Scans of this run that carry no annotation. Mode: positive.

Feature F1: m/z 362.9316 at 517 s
[
158.984   100
226.981   21
340.350   9
]

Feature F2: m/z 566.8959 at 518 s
[
158.986   50
159.996   4
226.984   100
227.998   6
230.960   6
298.956   11
362.977   7
564.695   5
]

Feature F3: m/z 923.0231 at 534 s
[
320.918   25
321.934   27
342.917   21
361.943   17
454.946   15
461.982   26
545.949   26
565.949   50
677.982   42
678.987   20
790.002   49
790.577   24
923.022   100
]

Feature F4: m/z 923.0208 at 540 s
[
291.936   22
319.944   13
411.941   20
433.937   40
434.966   14
452.951   15
453.961   26
454.941   17
565.954   31
566.957   12
657.967   16
675.996   17
677.984   54
714.022   21
789.989   79
791.005   14
923.032   100
]

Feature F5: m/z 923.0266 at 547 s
[
321.929   19
342.911   17
433.938   48
453.954   15
454.942   18
543.957   29
563.963   12
565.960   43
675.990   13
677.973   100
789.976   72
790.981   15
923.017   56
]

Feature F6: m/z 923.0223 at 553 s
[
249.926   35
254.973   15
319.936   34
320.917   38
321.933   26
341.945   29
403.950   25
431.939   16
433.951   16
454.927   38
474.947   20
491.512   30
545.962   20
546.964   16
563.955   15
565.956   73
654.000   26
657.969   21
677.971   90
758.888   26
789.980   100
790.983   49
]

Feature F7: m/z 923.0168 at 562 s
[
229.925   14
247.958   10
299.919   16
319.931   19
321.929   18
341.940   22
411.940   15
431.943   9
451.958   16
453.950   13
523.949   9
545.963   11
565.948   19
566.940   9
635.975   11
657.970   9
675.978   31
677.982   52
678.973   10
789.991   100
790.986   22
923.011   52
]

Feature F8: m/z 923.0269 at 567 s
[
321.930   31
339.938   18
341.926   11
433.928   13
451.957   17
453.950   26
543.951   12
545.952   20
546.954   10
563.973   26
565.966   41
677.982   100
678.983   17
707.647   17
769.974   17
789.979   87
790.985   22
]

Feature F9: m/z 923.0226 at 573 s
[
320.916   18
321.939   39
342.924   19
433.934   29
453.948   35
454.922   44
565.951   58
566.940   14
677.976   67
678.970   32
789.985   100
790.985   53
]

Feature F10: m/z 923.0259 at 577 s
[
229.925   25
259.940   20
319.954   11
321.927   28
340.935   15
433.938   20
434.919   11
453.952   20
454.927   20
543.954   20
563.954   19
565.978   17
655.989   18
657.980   15
677.976   100
789.982   84
790.987   15
]

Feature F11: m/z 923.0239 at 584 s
[
250.918   16
321.932   39
331.970   15
370.985   14
433.931   21
451.956   24
453.939   23
454.921   23
543.963   21
545.947   17
563.966   21
565.965   63
655.975   26
657.969   23
677.977   35
678.971   30
789.985   100
791.010   19
791.983   18
]

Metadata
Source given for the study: Multiple
Instrument: micrOTOF-Q II
Preparation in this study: Ethyl acetate extracts of isolate cultures; LC-MS on micrOTOF-Q II.
Study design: Soil bacterial isolates were grown in media with high or low phosphate, with or without Arabidopsis root exudate, to see how phosphate and exudate change their metabolites. Each isolate from box one of the library was extracted with ethyl acetate.
This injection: strain: isolate 214; medium: high phosphate medium with root exudate; treatment: root exudate added; extract: ethyl acetate
